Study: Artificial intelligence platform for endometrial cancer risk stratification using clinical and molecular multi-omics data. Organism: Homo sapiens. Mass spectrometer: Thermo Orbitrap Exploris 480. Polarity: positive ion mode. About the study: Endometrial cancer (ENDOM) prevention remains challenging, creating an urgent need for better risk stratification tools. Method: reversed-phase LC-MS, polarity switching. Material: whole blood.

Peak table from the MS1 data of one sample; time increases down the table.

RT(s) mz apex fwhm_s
66 402.030 5.4e5 9
67 485.011 3.1e6 26
67 576.967 1.6e6 13
67 761.011 1.2e6 6
67 828.997 9.8e5 8
67 424.934 9.4e5 20
67 292.876 7.0e5 13
67 674.944 6.3e5 8
67 612.984 3.8e6 16
67 679.013 2.5e6 9
67 694.987 2.3e6 16
67 627.021 1.7e6 11
67 562.929 1.6e6 9
67 710.961 1.5e6 14
67 490.963 1.4e6 16
67 480.926 1.1e6 16
67 516.959 1.0e6 24
67 762.967 9.0e5 11
67 822.976 8.6e5 6
67 572.966 8.3e5 12
67 632.066 7.9e5 9
67 598.962 7.7e5 21
67 278.899 7.6e5 20
67 604.914 7.3e5 12
67 807.001 7.3e5 14
67 588.940 6.8e5 16
67 550.063 5.8e5 15
67 561.996 5.5e5 15
67 686.918 4.8e5 9
68 546.955 4.4e6 18
68 351.001 3.9e6 20
68 628.957 1.9e6 9
68 649.016 1.4e6 14
68 664.991 1.4e6 20
68 724.999 1.3e6 15
68 731.019 1.2e6 16
68 616.091 9.7e5 12
68 740.973 9.5e5 9
68 843.022 9.0e5 9
68 750.088 6.6e5 12
68 592.940 6.3e5 13
68 638.087 6.0e5 12
69 300.946 6.3e6 18
69 120.966 6.1e6 19
69 218.943 4.8e6 20
69 464.952 4.3e6 18
69 208.014 3.5e6 13
69 597.010 3.4e6 17
69 504.078 2.2e6 15
69 382.949 2.0e6 19
69 602.055 1.9e6 15
69 372.020 1.9e6 13
69 520.052 1.8e6 13
69 668.083 1.0e6 11
69 618.028 9.5e5 12
69 374.994 8.2e5 24
69 844.971 6.4e5 14
69 562.037 5.9e5 12
69 766.061 5.8e5 14
69 700.032 5.6e5 9
69 926.975 5.6e5 9
69 726.936 5.4e5 19
69 454.023 5.1e5 7
69 332.001 5.1e5 15
69 586.081 2.2e6 15
69 684.058 7.8e5 12
69 398.923 5.0e5 17
70 422.075 1.2e6 14
70 427.119 8.8e5 8
70 358.044 6.6e5 10
70 578.967 6.3e5 15
70 322.970 5.8e5 7
70 78.956 5.4e5 8
70 657.154 5.3e5 9
70 538.969 5.2e5 7
71 128.953 3.2e6 6
71 144.927 1.7e6 9
71 154.084 1.6e6 12
71 258.069 1.6e6 13
71 411.145 1.3e6 9
71 160.901 1.2e6 7
71 274.043 1.1e6 13
71 226.988 8.1e5 7
71 536.026 7.6e5 14
71 374.963 4.9e5 4
71 308.934 1.1e6 8
71 438.049 8.5e5 12
71 329.142 6.6e5 11
71 777.017 5.7e5 6
72 292.960 1.4e6 9
72 556.084 9.6e5 14
72 266.930 6.8e5 12
72 761.046 6.5e5 8
72 334.054 6.5e5 9
72 348.932 6.0e5 12
72 210.012 4.7e5 13
73 250.956 2.8e6 9
73 316.984 2.0e6 10
73 204.968 1.1e6 18
73 232.154 9.0e5 9
73 571.035 7.4e5 9
73 406.025 6.8e5 8
73 285.014 6.4e5 12
73 562.993 6.0e5 11
73 155.068 4.9e5 28
73 580.062 4.9e5 17
73 420.969 4.7e5 9
73 310.977 4.7e5 7
73 242.019 2.3e6 9
73 228.974 1.1e6 9
73 235.057 9.7e5 28
73 717.079 9.7e5 12
73 587.007 7.0e5 9
73 388.057 6.5e5 9
73 480.990 6.5e5 12
73 398.987 6.2e5 9
73 432.031 5.3e5 11
74 234.982 5.3e6 9
74 124.024 2.9e6 8
74 295.003 1.0e6 9
74 416.056 9.4e5 9
74 593.018 8.2e5 9
74 257.993 8.1e5 9
74 133.105 8.0e5 11
74 368.974 6.1e5 16
74 366.076 5.9e5 7
74 155.079 5.7e5 19
75 226.045 6.3e6 9
75 169.036 4.8e6 27
75 204.063 3.1e6 9
75 182.081 2.8e6 9
75 136.076 1.5e6 8
75 187.999 1.3e6 18
75 390.051 9.9e5 7
75 414.961 5.6e5 7
75 248.027 5.4e5 9
75 232.103 5.3e5 14
75 264.001 5.0e5 9
75 71.029 6.3e6 6
75 332.958 1.3e6 13
75 302.944 1.2e6 17
75 193.035 7.1e5 10
75 123.044 5.8e5 10
75 122.964 5.3e5 21
75 608.992 5.3e5 8
76 366.975 4.3e6 20
76 165.055 1.5e6 11
76 218.139 1.2e6 7
76 105.996 1.0e6 15
76 220.941 9.0e5 17
76 355.083 8.1e5 25
76 548.954 7.5e5 8
76 487.950 6.1e5 24
76 494.036 4.8e5 9
77 203.973 7.9e5 16
77 270.958 4.9e5 17
77 130.086 2.9e6 11
77 138.938 1.4e6 19
77 207.051 1.1e6 25
78 316.920 1.2e6 22
78 590.994 1.1e6 25
78 231.084 8.9e5 9
78 672.995 7.2e5 12
79 181.010 3.2e6 9
79 202.992 1.6e6 8
79 196.984 1.5e6 9
79 218.966 1.2e6 8
79 371.057 6.4e5 26
79 234.940 5.3e5 7
79 657.018 5.1e5 15
79 754.996 4.8e5 5
79 120.081 4.9e6 3
79 175.002 3.2e6 11
79 212.958 3.0e6 9
79 426.986 1.8e6 19
79 524.963 1.4e6 18
79 278.953 1.3e6 21
79 442.961 1.0e6 19
79 606.967 9.4e5 11
79 471.976 8.3e5 28
79 688.971 6.1e5 19
79 184.980 6.0e5 6
79 214.956 5.1e5 9
80 360.958 4.4e6 21
80 508.989 2.3e6 15
80 493.013 1.3e6 18
80 575.015 6.7e5 13
80 673.119 5.8e5 17
81 169.095 1.7e6 26
81 177.061 1.4e6 20
81 138.052 5.0e5 19
81 241.998 2.4e6 10
81 376.932 1.3e6 14
81 538.062 4.8e5 9
82 390.968 4.9e5 20
83 119.019 5.2e6 9
83 72.028 2.6e6 9
83 313.025 2.1e6 9
83 390.030 1.3e6 9
83 346.979 6.5e5 18
